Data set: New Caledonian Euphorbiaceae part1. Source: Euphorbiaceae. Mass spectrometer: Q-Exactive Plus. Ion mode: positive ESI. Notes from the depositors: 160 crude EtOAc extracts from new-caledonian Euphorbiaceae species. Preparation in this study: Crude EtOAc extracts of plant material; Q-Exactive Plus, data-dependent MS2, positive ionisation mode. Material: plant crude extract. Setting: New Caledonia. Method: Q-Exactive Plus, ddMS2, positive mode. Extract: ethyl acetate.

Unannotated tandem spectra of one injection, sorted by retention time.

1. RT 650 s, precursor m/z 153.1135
{"msms": [[58.0658, 5], [59.0609, 10], [68.0500, 11], [69.0453, 3], [70.0657, 17], [71.0607, 7], [83.0607, 3], [85.0764, 10], [95.0607, 31], [97.0763, 10], [109.0762, 9], [110.0714, 17], [111.0803, 10], [111.0918, 30], [112.0872, 86], [122.0715, 6], [126.1027, 5], [135.0914, 6], [136.0868, 57], [153.1131, 100]]}

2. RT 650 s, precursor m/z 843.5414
{"msms": [[69.0705, 4], [477.2675, 5], [478.2715, 4], [491.2064, 8], [492.2126, 8], [503.2441, 100], [504.2476, 55], [505.2523, 6], [521.2548, 29], [522.2582, 15], [537.2499, 6], [538.2518, 3], [565.2446, 31], [566.2477, 19]]}

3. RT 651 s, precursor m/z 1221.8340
{"msms": [[459.2140, 6], [485.2337, 24], [503.2453, 19], [504.2451, 5], [513.2281, 4], [515.2444, 34], [516.2480, 6], [521.2595, 8], [531.2394, 100], [532.2423, 14], [533.2571, 6], [541.2230, 7], [547.2348, 9], [548.2411, 6], [549.2505, 12], [550.2604, 7], [559.2341, 56], [560.2377, 10], [591.2603, 36], [592.2631, 6], [607.2542, 4], [609.2724, 14]]}

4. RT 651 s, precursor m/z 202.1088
{"msms": [[79.0295, 5], [93.0453, 7], [114.9564, 3], [119.0606, 3], [120.0558, 15], [121.0635, 4], [134.0713, 5], [161.0821, 100], [162.0875, 4], [179.0931, 6], [202.1087, 12]]}

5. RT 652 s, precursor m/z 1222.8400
{"msms": [[459.2135, 6], [485.2329, 27], [486.2322, 8], [503.2438, 18], [504.2493, 10], [513.2258, 5], [515.2440, 34], [516.2494, 15], [521.2614, 7], [531.2391, 100], [532.2419, 41], [533.2512, 7], [541.2215, 8], [548.2387, 5], [549.2488, 15], [550.2534, 10], [559.2338, 52], [560.2372, 23], [591.2600, 32], [592.2645, 15], [609.2706, 14], [610.2739, 6]]}

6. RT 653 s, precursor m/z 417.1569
{"msms": [[57.0706, 2], [66.0054, 7], [81.0471, 1], [98.0967, 24], [107.8812, 2], [150.0676, 12], [151.0752, 19], [153.0540, 3], [182.1543, 9], [191.1063, 4], [233.2578, 2], [236.0095, 4], [279.0608, 2], [417.1566, 100]]}

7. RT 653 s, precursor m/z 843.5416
{"msms": [[477.2644, 5], [491.2054, 7], [492.2130, 5], [501.2274, 3], [503.2439, 100], [504.2474, 19], [521.2546, 31], [522.2578, 6], [537.2512, 6], [565.2445, 33], [566.2461, 7]]}

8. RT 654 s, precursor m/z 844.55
{"msms": [[69.0705, 4], [477.2674, 5], [491.2072, 9], [492.2124, 8], [503.2442, 100], [504.2477, 53], [505.2532, 6], [521.2552, 31], [522.2589, 15], [537.2509, 6], [565.2456, 31], [566.2484, 18]]}

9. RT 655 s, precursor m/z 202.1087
{"msms": [[79.0296, 5], [93.0451, 5], [119.0601, 3], [120.0557, 17], [121.0641, 4], [134.0711, 4], [161.0821, 100], [162.0872, 4], [175.0975, 3], [179.0930, 6], [202.1085, 14]]}

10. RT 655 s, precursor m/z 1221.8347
{"msms": [[459.2166, 7], [475.2121, 4], [485.2339, 23], [503.2440, 16], [504.2523, 5], [513.2240, 4], [515.2445, 35], [516.2514, 5], [521.2604, 6], [531.2394, 100], [532.2433, 16], [533.2527, 4], [541.2217, 8], [547.2334, 7], [548.2402, 6], [549.2485, 13], [550.2549, 6], [559.2338, 51], [560.2401, 7], [591.2605, 32], [592.2660, 7], [609.2723, 13]]}

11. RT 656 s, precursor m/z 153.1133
{"msms": [[56.0500, 5], [58.0656, 5], [59.0609, 11], [68.0500, 11], [70.0656, 18], [71.0609, 10], [82.0655, 3], [85.0765, 10], [94.0653, 5], [95.0606, 28], [96.0808, 3], [97.0764, 9], [109.0761, 10], [110.0715, 17], [111.0803, 10], [111.0917, 36], [112.0871, 83], [122.0712, 5], [126.1024, 6], [135.0912, 8], [136.0867, 60], [153.1131, 100]]}

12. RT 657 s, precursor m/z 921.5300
{"msms": [[69.0705, 9], [483.2190, 20], [493.1784, 18], [513.2258, 9], [519.1943, 87], [520.1864, 11], [537.2048, 56], [538.2092, 12], [549.2046, 76], [550.2092, 11], [555.2069, 15], [565.1997, 100], [566.2037, 20], [575.1830, 44], [581.1934, 9], [582.1996, 11], [583.2097, 26], [593.1950, 89], [594.1992, 18], [625.2206, 82], [626.2217, 16], [643.2285, 11]]}

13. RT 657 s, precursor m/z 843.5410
{"msms": [[491.2074, 10], [492.2122, 5], [501.2259, 4], [503.2439, 100], [504.2465, 17], [521.2534, 27], [522.2560, 8], [537.2491, 7], [565.2450, 33], [566.2463, 7]]}

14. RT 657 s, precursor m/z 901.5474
{"msms": [[69.0705, 5], [471.2183, 3], [473.1912, 4], [499.2130, 29], [500.2127, 5], [501.2356, 5], [517.2229, 27], [518.2299, 7], [527.2070, 4], [529.2236, 25], [530.2271, 6], [535.2351, 5], [545.2184, 100], [546.2216, 24], [555.2034, 9], [561.2114, 4], [562.2193, 6], [563.2285, 5], [573.2133, 29], [574.2140, 6], [605.2401, 12]]}

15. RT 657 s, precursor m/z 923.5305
{"msms": [[485.2341, 14], [495.1782, 12], [503.2404, 13], [521.1928, 54], [522.1966, 32], [531.2362, 30], [532.2426, 15], [539.2039, 28], [540.2068, 16], [551.2038, 100], [552.2081, 58], [557.2070, 12], [559.2344, 17], [567.1990, 56], [568.2015, 34], [577.1807, 22], [578.1819, 14], [585.2084, 21], [595.1943, 48], [596.1955, 25], [627.2189, 40], [628.2203, 28]]}

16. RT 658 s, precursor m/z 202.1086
{"msms": [[68.0500, 3], [79.0295, 4], [93.0451, 6], [95.0606, 3], [114.9564, 3], [120.0558, 14], [134.0714, 4], [161.0821, 100], [162.0878, 5], [175.0981, 3], [179.0925, 4], [202.1087, 13]]}

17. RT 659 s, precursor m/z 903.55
{"msms": [[69.0705, 7], [499.2133, 18], [500.2173, 27], [501.2282, 9], [517.2220, 18], [518.2272, 24], [519.2336, 9], [528.2137, 7], [529.2230, 19], [530.2264, 26], [531.2300, 8], [536.2371, 6], [545.2181, 57], [546.2211, 100], [547.2249, 34], [556.2065, 7], [563.2236, 5], [573.2134, 13], [574.2164, 27], [575.2175, 7], [605.2391, 7], [606.2412, 14]]}

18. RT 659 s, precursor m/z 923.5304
{"msms": [[483.2188, 8], [519.1912, 11], [520.1978, 18], [521.1929, 23], [531.2400, 14], [537.2006, 8], [538.2062, 12], [539.2037, 15], [550.2046, 14], [551.2051, 100], [552.2085, 18], [559.2325, 10], [565.2000, 10], [566.2042, 19], [567.1992, 31], [576.1871, 8], [577.1802, 10], [585.2110, 10], [594.1985, 16], [595.1944, 38], [626.2236, 16], [627.2204, 25]]}

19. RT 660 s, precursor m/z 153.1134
{"msms": [[58.0657, 5], [59.0610, 10], [68.0499, 10], [70.0657, 18], [71.0609, 9], [83.0608, 3], [85.0765, 11], [94.0653, 3], [95.0607, 28], [97.0762, 6], [109.0760, 6], [110.0716, 18], [111.0670, 3], [111.0804, 12], [111.0918, 33], [112.0872, 84], [122.0715, 6], [126.1023, 4], [135.0912, 9], [136.0868, 65], [153.1132, 100]]}
